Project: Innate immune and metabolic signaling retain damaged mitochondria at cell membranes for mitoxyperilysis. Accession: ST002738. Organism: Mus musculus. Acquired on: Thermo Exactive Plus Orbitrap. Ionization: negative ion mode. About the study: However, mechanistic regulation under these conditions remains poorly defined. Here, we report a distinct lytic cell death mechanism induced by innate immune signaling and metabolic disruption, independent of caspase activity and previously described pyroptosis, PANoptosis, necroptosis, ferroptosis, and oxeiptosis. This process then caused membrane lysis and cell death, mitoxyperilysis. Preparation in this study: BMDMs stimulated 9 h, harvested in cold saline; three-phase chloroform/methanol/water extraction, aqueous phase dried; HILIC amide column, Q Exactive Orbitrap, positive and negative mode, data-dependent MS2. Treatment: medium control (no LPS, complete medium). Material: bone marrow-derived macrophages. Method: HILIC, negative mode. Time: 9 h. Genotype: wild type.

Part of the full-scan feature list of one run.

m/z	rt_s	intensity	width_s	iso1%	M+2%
267.1115	297	4.9e4	10	-	-
399.2153	297	4.8e4	17	26	28
149.9051	297	4.0e4	22	-	-
181.0176	297	4.0e4	15	-	-
126.9050	297	3.9e4	30	-	-
341.1372	300	3.8e5	13	13	29
341.1734	300	7.4e4	20	17	35
286.0751	300	3.7e4	15	-	-
114.0197	302	1.1e6	10	-	-
227.2016	302	9.9e5	15	12	-
351.0332	302	4.3e5	13	18	4
129.1285	302	6.1e4	15	-	-
368.1561	302	5.7e4	13	-	-
305.1602	302	4.0e4	13	-	-
213.1859	305	1.2e5	47	-	-
179.0747	305	5.5e4	17	-	-
355.1527	305	3.8e4	10	-	-
199.1703	307	7.4e5	14	10	-
426.1979	307	1.7e5	10	-	-
110.9409	307	5.2e4	13	-	-
103.0400	312	1.2e6	12	-	-
217.1081	312	1.2e6	7	-	-
227.1289	312	1.1e6	9	-	-
135.0452	312	1.1e6	9	-	-
213.1495	312	1.1e6	7	-	-
185.1547	312	1.1e6	12	-	-
269.2121	312	9.6e5	7	-	-
127.0401	312	8.9e5	9	-	-
199.1339	312	8.3e5	7	-	-
183.1025	312	8.2e5	7	-	-
155.0713	312	8.2e5	9	-	-
201.0768	312	8.0e5	7	-	-
100.0040	312	7.4e5	11	-	-
155.1078	312	7.4e5	11	-	-
195.0661	312	7.3e5	14	-	-
137.9866	312	6.6e5	16	-	-
215.0926	312	6.3e5	7	-	-
141.0921	312	5.2e5	7	-	-
241.1445	312	5.1e5	7	-	-
203.0926	312	4.4e5	11	-	-
